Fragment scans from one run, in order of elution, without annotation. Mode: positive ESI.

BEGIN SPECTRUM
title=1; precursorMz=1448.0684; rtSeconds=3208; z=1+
m/e,Relative intensity
1389.5897,5
915.8890,9
899.8756,4
772.8348,6
758.7916,38
746.8683,14
733.7739,11
732.7811,84
730.8240,8
716.7644,100
715.7877,14
714.7285,10
704.8480,7
690.7576,38
END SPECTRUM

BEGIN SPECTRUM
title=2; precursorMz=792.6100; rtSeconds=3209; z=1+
m/e,Relative intensity
774.8350,16
733.9160,2
609.7451,2
607.7683,4
606.9035,1
605.7654,2
528.5810,2
184.1455,100
END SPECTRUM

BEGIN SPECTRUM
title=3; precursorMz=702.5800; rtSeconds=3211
m/e,Relative intensity
685.8067,3
684.7744,100
682.9631,2
561.6860,25
540.7233,4
539.7440,2
538.7758,1
522.7892,9
521.7139,4
520.6490,3
503.5619,1
364.3953,9
184.9712,1
184.1089,15
END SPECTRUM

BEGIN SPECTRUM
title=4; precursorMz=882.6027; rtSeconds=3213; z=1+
m/e,Relative intensity
865.9833,14
864.8596,52
823.5809,11
822.8792,33
806.9109,21
697.6654,34
696.6022,64
692.8014,10
627.9333,11
613.9018,14
603.7828,12
504.5776,14
309.3072,11
308.2871,100
END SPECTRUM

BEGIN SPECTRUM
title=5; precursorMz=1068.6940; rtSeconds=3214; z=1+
m/e,Relative intensity
1052.3522,5
1051.0936,100
1037.0745,33
1019.6887,23
1018.9503,6
977.7363,55
977.0463,13
953.9402,6
889.0406,7
863.5912,21
862.6866,8
749.4320,16
635.4155,25
564.7732,30
END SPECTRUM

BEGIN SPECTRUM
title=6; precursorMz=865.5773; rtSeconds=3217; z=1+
m/e,Relative intensity
848.8033,2
847.9058,11
820.0026,3
806.7701,2
804.3026,1
735.7336,4
734.7997,100
733.7841,46
732.8870,14
732.1855,3
680.9034,6
605.7874,11
604.8852,2
593.7023,2
END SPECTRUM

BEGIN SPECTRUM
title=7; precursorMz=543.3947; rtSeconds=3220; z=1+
m/e,Relative intensity
543.3968,2
487.3337,24
431.2712,100
412.4515,3
375.2084,14
END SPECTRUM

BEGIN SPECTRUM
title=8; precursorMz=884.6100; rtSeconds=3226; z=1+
m/e,Relative intensity
866.9211,100
849.3695,34
826.9572,42
826.2739,22
790.8120,19
771.8883,22
746.8604,18
743.9071,17
690.7550,74
629.8146,51
577.6991,19
561.8021,18
343.2552,17
308.2891,17
END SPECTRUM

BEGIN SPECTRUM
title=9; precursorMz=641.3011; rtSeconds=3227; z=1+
m/e,Relative intensity
625.3101,1
624.3730,100
623.0984,6
622.2807,3
585.6192,5
557.7151,1
340.7682,3
340.1516,22
267.9950,7
END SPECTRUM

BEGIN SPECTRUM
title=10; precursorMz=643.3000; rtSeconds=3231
m/e,Relative intensity
626.3055,100
624.7318,9
607.8768,1
587.7356,4
586.6822,2
498.7448,1
342.2262,14
341.2156,5
340.1830,7
END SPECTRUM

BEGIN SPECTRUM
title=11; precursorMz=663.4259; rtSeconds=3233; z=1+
m/e,Relative intensity
607.3927,26
606.3792,5
551.3302,67
550.3179,5
549.3130,4
522.5248,100
495.2662,86
439.2042,11
350.3726,2
309.2756,2
308.2664,12
307.2634,19
255.2316,2
184.0727,4
END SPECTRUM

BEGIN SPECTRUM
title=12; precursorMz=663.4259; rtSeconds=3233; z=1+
m/e,Relative intensity
646.7200,1
645.8022,7
644.8570,5
608.6642,2
607.6029,100
606.6494,18
605.7180,3
603.8392,1
587.7512,1
551.5403,13
550.6417,1
534.6462,2
533.5928,5
522.7536,44
END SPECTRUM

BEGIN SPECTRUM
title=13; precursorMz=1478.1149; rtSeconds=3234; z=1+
m/e,Relative intensity
1419.5385,6
941.9098,7
903.8356,5
772.8248,14
760.8263,2
759.8140,4
758.7917,100
746.8197,4
734.8016,12
732.7290,5
721.6754,2
720.7543,87
718.8425,3
717.8621,1
END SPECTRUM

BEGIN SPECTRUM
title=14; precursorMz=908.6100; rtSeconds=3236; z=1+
m/e,Relative intensity
890.9624,44
832.6497,8
795.7866,12
746.8209,10
723.7170,18
722.6117,64
603.9133,15
601.8949,10
587.7073,11
585.8070,9
584.8265,100
579.6318,11
546.6897,8
390.4502,12
END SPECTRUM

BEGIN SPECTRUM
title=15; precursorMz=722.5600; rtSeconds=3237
m/e,Relative intensity
598.7007,7
597.6965,14
186.1798,3
185.1616,20
184.1646,100
END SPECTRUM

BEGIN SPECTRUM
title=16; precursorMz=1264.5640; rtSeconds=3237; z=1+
m/e,Relative intensity
1246.3048,42
1219.7120,81
1205.2568,34
1118.2888,39
1111.2804,33
1103.0464,50
951.2822,54
901.0894,64
764.7539,66
758.7690,100
722.8798,52
598.4516,59
590.4954,60
358.9679,30
END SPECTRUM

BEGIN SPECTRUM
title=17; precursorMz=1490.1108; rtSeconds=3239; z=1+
m/e,Relative intensity
1431.5242,5
941.8851,5
915.9860,4
817.9404,1
772.8125,12
759.8000,3
758.7797,100
746.7621,10
733.7708,2
732.7797,86
732.0828,5
END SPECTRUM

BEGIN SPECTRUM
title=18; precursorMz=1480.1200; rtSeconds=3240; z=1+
m/e,Relative intensity
1420.3743,9
943.0134,6
904.9849,5
903.9666,6
773.8785,15
772.8834,11
760.8302,18
759.8508,100
758.8367,85
735.8366,13
734.8870,11
722.8247,16
721.8237,83
720.8131,74
END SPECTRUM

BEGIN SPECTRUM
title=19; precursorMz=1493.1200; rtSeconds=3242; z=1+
m/e,Relative intensity
1433.3289,9
774.8026,10
773.8405,15
761.7463,11
760.7870,71
759.8075,100
758.8378,53
748.8119,9
747.7877,17
746.8010,9
735.7960,9
734.8040,59
733.7883,94
732.7838,53
END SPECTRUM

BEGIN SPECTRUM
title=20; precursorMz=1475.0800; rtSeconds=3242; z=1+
m/e,Relative intensity
1415.6051,10
942.9962,8
942.0095,26
773.8225,17
772.8038,18
761.7758,10
760.8829,26
759.8235,91
758.7329,100
730.8730,12
717.8429,41
716.8452,90
715.7921,41
714.8031,14
END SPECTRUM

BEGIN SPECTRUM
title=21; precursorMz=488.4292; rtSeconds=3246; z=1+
m/e,Relative intensity
470.8509,100
470.0539,30
444.3849,5
443.7285,39
443.0603,6
442.2867,4
433.7621,7
431.8169,11
416.6653,7
413.5061,14
412.4379,4
366.7784,6
218.2531,5
108.9194,5
END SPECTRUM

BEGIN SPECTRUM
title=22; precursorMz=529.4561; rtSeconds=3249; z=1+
m/e,Relative intensity
512.4755,9
511.5619,100
493.6623,6
483.7489,11
473.5357,23
466.6873,8
464.8500,4
456.7616,4
408.7396,8
403.4550,5
291.3608,5
221.2740,4
151.1358,4
129.1189,5
END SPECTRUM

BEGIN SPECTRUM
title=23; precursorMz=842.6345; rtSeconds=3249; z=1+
m/e,Relative intensity
825.8441,2
824.9720,16
784.9717,8
783.9019,4
744.9153,3
729.8899,2
659.8877,2
658.8785,4
657.8560,100
656.8110,20
655.8879,9
629.8212,3
605.8403,3
587.8591,3
END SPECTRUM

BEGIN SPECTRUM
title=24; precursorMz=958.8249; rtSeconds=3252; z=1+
m/e,Relative intensity
941.9213,9
940.9133,31
927.0677,8
900.9723,7
803.9514,7
758.5662,6
757.7473,100
756.8909,23
746.7859,7
611.7653,6
603.7516,8
493.4770,6
354.2877,8
227.2762,7
END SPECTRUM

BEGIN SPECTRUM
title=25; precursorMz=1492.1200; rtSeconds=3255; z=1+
m/e,Relative intensity
1432.4254,6
942.9529,8
941.9301,6
916.8351,5
773.8293,15
772.8239,12
760.7756,24
759.8018,100
758.7855,86
747.8004,13
746.7849,13
734.7606,20
733.7882,92
732.7805,84
END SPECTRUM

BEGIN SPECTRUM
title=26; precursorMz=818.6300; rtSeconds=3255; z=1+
m/e,Relative intensity
801.9865,2
800.9717,17
760.8660,4
759.8444,6
733.7839,2
699.9403,1
677.9668,1
633.8615,12
632.7982,3
631.8915,5
606.7693,5
605.8157,2
184.8079,3
184.1100,100
END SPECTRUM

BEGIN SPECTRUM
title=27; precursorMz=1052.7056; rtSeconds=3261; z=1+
m/e,Relative intensity
1036.0546,4
1035.0142,100
1021.0793,1
890.9430,16
872.9581,13
728.8896,5
710.9028,6
678.1050,1
566.8025,10
549.6731,1
548.7645,39
530.8035,2
450.4898,1
269.3302,9
END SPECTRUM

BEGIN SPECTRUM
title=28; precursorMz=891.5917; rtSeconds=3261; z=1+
m/e,Relative intensity
875.0464,2
873.8767,10
859.9065,2
832.9357,2
774.8729,4
761.7346,3
760.7841,100
759.8621,35
758.7513,12
746.7534,3
631.7947,18
607.4882,2
605.8182,2
583.5990,2
END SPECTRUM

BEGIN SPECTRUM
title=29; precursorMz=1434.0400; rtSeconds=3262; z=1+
m/e,Relative intensity
1291.2577,2
1284.2189,1
733.0728,1
720.4155,1
719.6356,1
718.7737,37
717.7823,73
716.7466,53
704.8793,1
578.6366,3
577.7274,48
576.7354,100
575.7935,62
574.8384,1
END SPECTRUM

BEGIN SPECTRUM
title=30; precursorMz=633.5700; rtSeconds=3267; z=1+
m/e,Relative intensity
615.7881,98
598.0336,25
587.8255,13
577.7575,82
575.8223,16
559.7552,100
557.8462,15
521.7005,12
277.3461,13
251.3185,23
249.3139,13
213.1595,14
186.2273,26
151.1607,22
END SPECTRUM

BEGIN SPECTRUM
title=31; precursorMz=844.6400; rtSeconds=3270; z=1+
m/e,Relative intensity
827.0396,69
786.8346,49
784.9395,19
759.9064,40
758.9026,14
732.9128,14
659.8943,100
658.8875,14
657.9342,12
602.7838,17
562.4551,19
196.2375,11
185.2104,25
184.1771,94
END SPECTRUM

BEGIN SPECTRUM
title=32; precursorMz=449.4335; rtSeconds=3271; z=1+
m/e,Relative intensity
347.4198,19
337.4027,64
309.3741,100
267.3266,86
253.2828,75
239.2659,72
225.2525,68
211.2385,44
197.2468,31
183.1690,34
169.1248,25
137.1409,28
123.1394,28
109.1149,18
END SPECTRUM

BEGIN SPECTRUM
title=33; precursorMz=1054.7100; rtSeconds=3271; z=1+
m/e,Relative intensity
1038.0249,2
1037.0366,100
999.1863,2
892.9725,8
892.0892,3
874.9928,13
831.9677,2
730.8668,4
712.8359,5
568.7588,3
550.7644,13
549.6793,13
548.7699,9
473.6660,4
END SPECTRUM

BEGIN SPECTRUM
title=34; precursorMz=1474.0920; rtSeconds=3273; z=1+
m/e,Relative intensity
1415.4807,7
967.8860,6
941.9622,11
899.9203,5
798.8628,9
784.8254,62
772.8193,12
759.6462,6
758.8477,92
732.8907,6
730.7728,7
716.8267,100
715.8983,7
690.7599,40
END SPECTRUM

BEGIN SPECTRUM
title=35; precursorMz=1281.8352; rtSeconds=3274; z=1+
m/e,Relative intensity
1264.5293,37
1245.1240,41
1176.1602,51
1086.8116,17
835.7006,21
788.8658,21
787.7766,39
784.8483,79
765.8292,18
758.9789,100
740.7963,29
729.7411,15
643.9160,27
524.7101,21
END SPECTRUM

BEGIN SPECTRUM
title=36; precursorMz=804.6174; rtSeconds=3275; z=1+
m/e,Relative intensity
787.8132,2
786.9250,11
772.8280,2
746.8158,7
745.7737,22
619.7539,20
618.8229,3
605.7583,8
504.5844,3
397.4829,2
247.2017,2
246.2585,5
184.8672,5
184.0843,100
END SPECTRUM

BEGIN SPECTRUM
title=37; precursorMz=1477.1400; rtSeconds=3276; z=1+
m/e,Relative intensity
1418.4817,5
968.9829,7
967.9817,10
875.9443,8
799.8872,14
798.8915,16
785.8671,38
784.8268,91
761.0050,3
718.8875,5
716.7347,5
706.8557,9
693.7947,36
692.7908,100
END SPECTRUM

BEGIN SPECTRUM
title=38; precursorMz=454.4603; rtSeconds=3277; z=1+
m/e,Relative intensity
454.4589,97
436.4500,28
424.4508,100
406.4412,58
398.3528,17
384.3834,21
380.4251,26
298.3100,19
173.0959,18
123.1163,13
115.0867,16
111.1168,21
109.1014,11
97.1013,28
END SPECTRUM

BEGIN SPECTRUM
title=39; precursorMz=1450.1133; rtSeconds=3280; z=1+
m/e,Relative intensity
1391.5510,6
941.9109,11
882.8131,1
875.9513,4
844.0077,2
772.8922,16
759.8275,5
758.8138,73
732.7936,1
717.9262,1
706.7935,10
693.7705,2
692.7828,100
690.8699,2
END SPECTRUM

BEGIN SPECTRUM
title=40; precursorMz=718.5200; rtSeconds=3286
m/e,Relative intensity
577.7180,26
576.7244,46
575.7218,6
481.5616,1
477.5602,4
476.4862,3
186.1697,2
185.1665,19
184.1692,100
END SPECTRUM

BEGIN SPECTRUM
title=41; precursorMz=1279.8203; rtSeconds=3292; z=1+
m/e,Relative intensity
1262.2410,23
1248.3306,23
1244.2396,16
1235.3647,15
1082.2524,11
989.2207,100
988.0679,21
885.2528,11
861.1582,10
784.8281,53
759.0308,16
747.6881,12
476.7286,19
415.4318,14
END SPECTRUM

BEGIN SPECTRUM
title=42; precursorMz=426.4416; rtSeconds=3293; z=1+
m/e,Relative intensity
398.3963,51
394.6818,72
392.7538,49
391.6904,100
390.7608,33
379.6568,48
378.7973,53
371.3806,31
369.8644,55
342.7065,74
324.8304,37
272.7321,51
213.1638,35
155.1499,73
END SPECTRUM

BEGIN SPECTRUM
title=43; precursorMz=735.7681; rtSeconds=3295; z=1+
m/e,Relative intensity
605.5175,2
548.0483,2
527.2187,1
426.9756,1
398.6688,1
375.3248,1
369.3918,98
368.3887,100
273.2989,2
251.8153,1
186.0782,5
185.0772,12
184.0733,85
124.9996,2
END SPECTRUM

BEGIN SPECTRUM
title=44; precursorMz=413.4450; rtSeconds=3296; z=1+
m/e,Relative intensity
395.6113,4
394.6874,5
369.2870,8
368.5675,100
357.5428,3
356.5202,2
END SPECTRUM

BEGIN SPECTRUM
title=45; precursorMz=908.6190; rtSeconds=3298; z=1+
m/e,Relative intensity
891.1145,54
738.5210,52
724.8793,46
723.7754,59
656.8618,62
626.6388,52
607.9397,52
603.7983,39
602.1953,63
587.8900,100
585.8059,54
581.8713,60
575.7993,47
305.6735,49
END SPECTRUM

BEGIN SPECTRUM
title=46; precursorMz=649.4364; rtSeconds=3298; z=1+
m/e,Relative intensity
632.8193,2
631.8221,16
630.7922,17
618.8741,1
613.8727,2
593.5701,33
592.7032,3
537.5833,1
459.4583,3
365.3556,4
364.4472,2
191.2400,100
149.0809,6
135.0637,4
END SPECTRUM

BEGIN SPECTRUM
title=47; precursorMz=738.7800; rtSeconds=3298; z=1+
m/e,Relative intensity
695.4617,14
679.4673,62
597.4858,100
575.5030,63
555.4711,12
533.4921,13
279.2694,17
185.0775,6
184.0733,32
164.0084,96
146.9818,73
135.1174,6
120.9660,50
97.1014,5
END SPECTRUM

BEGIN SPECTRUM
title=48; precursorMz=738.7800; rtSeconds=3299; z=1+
m/e,Relative intensity
720.7976,6
696.5581,2
695.6901,57
693.8933,2
682.6185,2
680.5088,4
679.7003,100
679.0780,5
615.7240,4
597.7203,34
555.7117,3
533.7389,1
184.2251,2
164.0219,2
END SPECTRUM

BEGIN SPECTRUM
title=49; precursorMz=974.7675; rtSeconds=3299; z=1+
m/e,Relative intensity
607.3901,8
551.3286,48
495.2655,100
439.2032,41
383.1399,5
372.2032,2
368.3887,9
309.2779,2
282.2493,1
281.2481,1
END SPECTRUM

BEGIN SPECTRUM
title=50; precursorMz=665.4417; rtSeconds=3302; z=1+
m/e,Relative intensity
648.8198,9
647.8089,47
646.7838,32
630.7658,6
610.5530,5
609.6177,100
608.6543,82
607.7357,11
605.7698,6
581.7451,9
580.7129,10
553.6846,11
552.5768,5
459.5006,8
END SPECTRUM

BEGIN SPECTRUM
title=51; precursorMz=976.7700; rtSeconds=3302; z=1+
m/e,Relative intensity
553.3329,4
552.3320,6
551.3314,3
497.2718,8
496.2695,14
495.2654,8
441.2038,1
440.2063,6
439.2047,3
325.2742,2
309.2790,100
281.2476,97
109.1013,2
95.0855,2
END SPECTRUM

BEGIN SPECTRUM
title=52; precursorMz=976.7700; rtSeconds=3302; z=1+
m/e,Relative intensity
960.0503,1
610.4310,3
609.5683,80
608.5872,100
607.5997,38
553.4812,12
552.5022,18
551.5171,9
497.4487,1
496.4094,5
495.4922,2
309.3582,18
281.3229,16
END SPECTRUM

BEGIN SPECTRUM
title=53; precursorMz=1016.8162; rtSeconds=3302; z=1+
m/e,Relative intensity
1000.1477,88
999.1520,100
985.0615,66
982.1935,89
981.5315,48
957.7688,43
928.0337,25
899.9979,37
649.7279,60
607.5266,43
604.0179,30
469.5434,31
458.4855,48
414.3249,41
END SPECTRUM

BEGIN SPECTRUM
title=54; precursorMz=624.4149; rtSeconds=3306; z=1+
m/e,Relative intensity
607.7139,23
606.8106,68
605.8963,7
589.9597,5
588.8607,4
569.5209,3
568.5234,100
567.5636,11
566.8318,10
564.6611,5
561.6935,4
560.6931,3
512.5137,11
221.1872,4
END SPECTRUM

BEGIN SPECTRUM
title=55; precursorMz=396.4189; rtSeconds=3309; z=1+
m/e,Relative intensity
361.4008,22
360.4263,100
353.7595,27
347.6614,18
339.3961,22
335.3984,50
334.3138,36
285.1450,23
269.9333,24
256.1644,19
177.1659,23
116.0183,21
102.1398,22
97.0083,51
END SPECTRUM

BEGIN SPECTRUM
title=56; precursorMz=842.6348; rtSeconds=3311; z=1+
m/e,Relative intensity
825.9612,2
825.1290,4
824.5144,3
784.8948,23
767.0271,2
730.9380,2
658.7418,3
657.8397,100
656.8694,10
655.8961,6
648.8064,1
556.7070,2
185.0861,3
184.1507,30
END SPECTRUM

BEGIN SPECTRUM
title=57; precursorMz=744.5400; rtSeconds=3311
m/e,Relative intensity
604.6023,5
603.7682,100
602.8134,13
601.7583,10
186.1263,2
185.1714,4
184.1866,19
END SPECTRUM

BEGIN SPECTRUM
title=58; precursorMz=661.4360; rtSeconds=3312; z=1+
m/e,Relative intensity
643.8555,9
642.8190,3
606.4869,2
605.5903,73
604.1435,1
549.5234,5
203.9310,13
203.2286,100
END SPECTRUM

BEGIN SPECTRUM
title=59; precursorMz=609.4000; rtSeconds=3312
m/e,Relative intensity
591.8362,3
590.9034,4
555.2595,1
554.2018,8
553.5754,100
552.6074,36
551.6453,4
497.5018,11
496.5179,7
END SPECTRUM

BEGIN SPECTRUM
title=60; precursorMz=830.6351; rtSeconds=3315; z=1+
m/e,Relative intensity
812.8489,27
772.8361,41
771.8000,56
770.9880,10
743.7822,16
732.9055,12
647.7217,21
645.7446,100
644.8906,14
631.8877,13
575.7385,20
537.7103,9
246.2568,12
184.1211,89
END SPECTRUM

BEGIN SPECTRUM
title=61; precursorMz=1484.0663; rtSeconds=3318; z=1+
m/e,Relative intensity
1426.4661,1
768.8629,2
766.8734,2
744.7875,2
743.7835,89
742.7640,99
741.1349,3
719.9532,2
718.9155,3
603.8160,2
602.7548,100
601.7386,100
END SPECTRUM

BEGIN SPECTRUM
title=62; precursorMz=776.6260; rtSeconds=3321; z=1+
m/e,Relative intensity
187.0814,4
186.0777,19
185.0771,24
184.0734,100
131.0699,1
124.9997,2
109.1016,1
97.1013,2
95.0856,2
END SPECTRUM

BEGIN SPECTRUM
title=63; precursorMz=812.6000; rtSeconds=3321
m/e,Relative intensity
794.9611,1
753.7012,4
725.7792,19
714.7533,7
671.8582,1
645.6897,1
627.7184,21
605.7729,17
454.3705,1
208.0348,15
186.1186,8
185.1082,21
184.1268,100
END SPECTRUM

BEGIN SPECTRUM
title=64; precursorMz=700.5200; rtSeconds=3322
m/e,Relative intensity
682.7722,43
681.7625,22
643.7885,1
559.6968,3
421.4988,1
392.4471,7
391.4507,12
390.4540,10
365.4436,100
364.4376,82
362.4008,2
337.3973,14
336.4095,25
335.3936,16
END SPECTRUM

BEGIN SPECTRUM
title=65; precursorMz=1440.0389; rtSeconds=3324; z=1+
m/e,Relative intensity
966.1042,15
965.1981,7
785.8798,5
784.8006,8
743.7147,67
742.7014,69
721.8990,7
720.9106,8
719.7932,7
699.7329,23
698.7599,43
602.7294,80
601.6990,100
364.3574,12
END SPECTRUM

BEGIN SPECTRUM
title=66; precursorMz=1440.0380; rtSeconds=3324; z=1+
m/e,Relative intensity
965.0146,10
784.9396,5
743.4359,3
742.7573,60
741.9321,7
734.8488,4
721.9587,7
720.8455,14
719.8346,16
718.9175,6
698.6639,26
602.7501,3
601.7376,100
557.7754,3
END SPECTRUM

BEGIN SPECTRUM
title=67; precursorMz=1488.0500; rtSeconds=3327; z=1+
m/e,Relative intensity
1429.4314,11
1013.0275,26
786.8439,14
784.7924,19
772.8015,100
769.8755,29
768.8760,18
746.8348,14
730.8987,13
718.8477,21
716.7756,80
698.7263,47
605.7301,32
364.3932,12
END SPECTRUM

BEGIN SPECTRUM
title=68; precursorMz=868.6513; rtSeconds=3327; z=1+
m/e,Relative intensity
851.9547,13
850.9128,35
836.8965,10
810.8646,100
756.9587,13
756.0330,11
683.9314,64
681.8978,11
673.9481,9
575.8928,8
561.9242,10
308.3313,8
307.1990,8
184.2356,27
END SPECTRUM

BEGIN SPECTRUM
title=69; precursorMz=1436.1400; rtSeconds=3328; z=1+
m/e,Relative intensity
1377.5118,2
901.9113,7
900.9564,1
803.9436,1
733.8387,3
732.8335,15
731.8563,2
730.8933,1
720.7876,4
719.7981,17
718.8082,100
717.8734,12
716.8220,8
END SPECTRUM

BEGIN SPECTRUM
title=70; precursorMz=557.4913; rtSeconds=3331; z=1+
m/e,Relative intensity
539.7289,71
538.7582,100
522.8625,10
501.4713,25
496.7251,6
483.6583,6
482.7505,8
468.7952,7
465.6715,6
454.7388,6
426.6537,90
413.6566,14
398.4657,12
366.6705,6
END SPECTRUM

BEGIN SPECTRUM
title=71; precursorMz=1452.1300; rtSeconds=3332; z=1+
m/e,Relative intensity
1393.3710,6
917.8871,10
901.9205,4
748.8102,14
736.6785,2
735.7546,13
734.7770,69
733.9180,5
732.8026,14
720.7969,3
719.7626,8
718.7926,100
717.8723,15
716.7543,10
END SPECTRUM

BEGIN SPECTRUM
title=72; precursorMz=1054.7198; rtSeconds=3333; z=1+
m/e,Relative intensity
1038.0294,1
1036.9956,4
1023.1649,2
978.1448,1
892.9291,34
891.9086,5
730.7992,21
570.4326,2
569.7092,2
568.7452,100
550.7928,21
END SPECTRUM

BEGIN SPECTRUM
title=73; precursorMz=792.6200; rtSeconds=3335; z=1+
m/e,Relative intensity
774.9185,2
734.8325,2
651.7709,14
630.9130,3
612.8761,8
608.8588,2
607.7811,100
606.8012,19
605.7520,12
184.1661,8
END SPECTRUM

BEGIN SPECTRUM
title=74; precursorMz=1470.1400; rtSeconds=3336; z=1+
m/e,Relative intensity
1411.4415,2
1410.4125,5
919.9498,2
918.9132,7
917.8854,6
820.8922,1
750.8367,3
749.8143,15
748.8330,13
736.7637,20
735.7815,100
734.8446,91
END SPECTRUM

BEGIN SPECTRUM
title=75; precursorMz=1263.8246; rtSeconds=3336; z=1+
m/e,Relative intensity
1246.2549,50
1165.0215,18
1065.2513,12
973.0654,100
972.0693,22
952.0566,25
923.0852,11
917.8914,14
879.7429,11
784.8131,32
718.7635,14
660.5350,20
658.6254,24
573.6121,12
END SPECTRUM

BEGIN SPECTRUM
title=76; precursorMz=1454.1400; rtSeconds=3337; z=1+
m/e,Relative intensity
1394.3854,8
918.8663,11
917.7860,7
902.0563,3
749.7783,14
748.8073,12
736.7937,15
735.7802,67
734.8065,54
733.8925,13
732.7916,10
720.7833,24
719.7887,100
718.8070,94
END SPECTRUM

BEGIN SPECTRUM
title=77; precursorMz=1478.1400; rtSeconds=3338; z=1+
m/e,Relative intensity
1419.5662,6
928.0117,3
917.8905,9
759.8593,4
758.8371,13
748.9343,12
744.8417,100
743.8470,22
742.8090,15
736.9277,4
735.8299,20
734.7833,61
719.8647,5
718.8776,6
END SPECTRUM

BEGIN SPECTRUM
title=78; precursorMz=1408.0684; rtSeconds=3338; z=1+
m/e,Relative intensity
1256.2036,9
1185.3983,6
1117.2701,9
1077.2869,11
840.9264,7
810.9095,24
777.7817,6
736.9493,17
735.7689,6
734.9579,100
718.8783,19
716.9952,8
692.8586,8
345.3375,8
END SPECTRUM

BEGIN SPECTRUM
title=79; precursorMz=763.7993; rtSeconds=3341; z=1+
m/e,Relative intensity
705.4868,8
658.2914,5
623.5016,18
601.5125,12
383.4077,46
382.4046,40
373.0285,4
365.0593,5
186.0780,6
185.0777,13
184.0733,100
164.0084,13
146.9816,9
120.9660,11
END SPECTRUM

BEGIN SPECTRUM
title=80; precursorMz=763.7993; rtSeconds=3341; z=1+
m/e,Relative intensity
747.0049,15
722.7606,6
721.7058,59
719.9283,3
707.7915,3
706.7930,8
705.7863,91
641.8546,6
623.7338,100
579.7146,38
578.7982,6
384.7675,16
185.2329,5
184.1241,14
END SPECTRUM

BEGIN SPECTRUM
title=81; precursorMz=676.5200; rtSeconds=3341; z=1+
m/e,Relative intensity
366.2667,8
365.2644,16
364.2614,8
313.2645,64
312.2617,100
311.2582,70
286.2482,2
268.2902,3
267.2873,6
266.2831,7
238.2220,3
184.0746,3
137.1318,3
121.1017,3
END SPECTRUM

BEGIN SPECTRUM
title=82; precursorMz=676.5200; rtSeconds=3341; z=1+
m/e,Relative intensity
658.7313,31
657.7853,5
535.8258,2
391.4651,3
366.4233,65
365.4235,100
364.4475,60
363.7070,1
338.3578,1
336.4138,2
313.3639,14
311.3806,14
END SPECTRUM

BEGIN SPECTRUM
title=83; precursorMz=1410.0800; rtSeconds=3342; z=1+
m/e,Relative intensity
859.9308,67
858.9530,50
842.9163,17
812.9139,33
811.9161,15
810.9703,27
736.8397,67
735.6567,100
732.8116,48
718.8918,46
693.0668,31
667.1426,24
525.9071,15
308.2598,22
END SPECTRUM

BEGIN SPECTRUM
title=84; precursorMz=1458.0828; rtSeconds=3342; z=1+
m/e,Relative intensity
1399.2782,11
742.7921,36
740.8474,9
736.8569,20
735.8804,17
734.8381,100
723.9253,7
722.8857,20
721.9153,30
720.8936,27
719.8368,10
716.7725,41
601.6406,9
575.8256,15
END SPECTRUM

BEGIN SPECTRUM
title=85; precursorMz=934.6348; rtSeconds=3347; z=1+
m/e,Relative intensity
918.2936,18
917.0648,25
916.2179,16
899.0177,13
735.8485,15
657.8812,22
655.7582,13
644.5684,10
629.9554,19
565.6146,11
308.3285,14
307.3727,11
283.1708,34
282.2607,100
END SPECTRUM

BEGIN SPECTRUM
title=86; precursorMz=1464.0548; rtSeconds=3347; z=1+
m/e,Relative intensity
1013.1067,59
790.8333,19
760.8245,41
760.0279,21
746.8717,34
745.9117,80
744.9529,59
734.9725,29
732.8407,14
730.9534,34
719.9169,80
718.7900,88
674.8409,100
605.7775,57
END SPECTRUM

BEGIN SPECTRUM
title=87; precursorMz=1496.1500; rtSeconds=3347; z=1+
m/e,Relative intensity
1436.4469,8
944.9583,7
918.9259,6
917.9309,5
775.8688,15
774.8668,12
762.8117,24
761.8687,100
760.9165,89
749.8928,14
748.8937,12
736.8292,19
735.8749,91
734.9214,86
END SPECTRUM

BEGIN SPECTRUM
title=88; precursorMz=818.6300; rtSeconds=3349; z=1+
m/e,Relative intensity
801.0093,3
760.8579,14
759.9283,1
634.7584,1
633.8040,100
632.8691,15
631.7617,13
184.1823,7
END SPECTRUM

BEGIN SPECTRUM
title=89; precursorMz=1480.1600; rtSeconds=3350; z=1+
m/e,Relative intensity
775.8825,14
774.8632,14
762.9113,17
761.8090,68
760.7947,44
746.9128,13
745.8334,28
744.8386,18
735.8052,14
734.8774,21
732.8317,14
720.7811,22
719.7947,100
718.8264,79
END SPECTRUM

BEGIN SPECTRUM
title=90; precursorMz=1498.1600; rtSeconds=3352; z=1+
m/e,Relative intensity
1438.4539,12
777.8972,8
776.8604,16
775.8549,13
763.8234,51
762.8193,100
761.8447,87
760.8297,34
750.8284,12
749.8202,14
737.8149,42
736.8156,91
735.8226,89
734.8231,37
END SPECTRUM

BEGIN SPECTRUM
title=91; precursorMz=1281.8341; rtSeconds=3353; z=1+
m/e,Relative intensity
1246.2795,10
1058.1488,11
991.1233,26
864.2190,12
760.9644,60
744.8826,100
742.7778,17
679.5508,12
666.7583,9
574.8764,13
522.7816,39
520.7721,9
354.1789,10
309.3711,14
END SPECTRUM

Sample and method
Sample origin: Homo sapiens
Mass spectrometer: LTQ Orbitrap Velos
Preparation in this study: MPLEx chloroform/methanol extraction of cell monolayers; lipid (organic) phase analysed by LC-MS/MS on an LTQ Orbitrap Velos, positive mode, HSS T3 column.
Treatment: icMERS-CoV infection
Time: 12 h
Method: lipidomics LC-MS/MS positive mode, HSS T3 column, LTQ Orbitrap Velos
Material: primary human airway epithelial cells
Data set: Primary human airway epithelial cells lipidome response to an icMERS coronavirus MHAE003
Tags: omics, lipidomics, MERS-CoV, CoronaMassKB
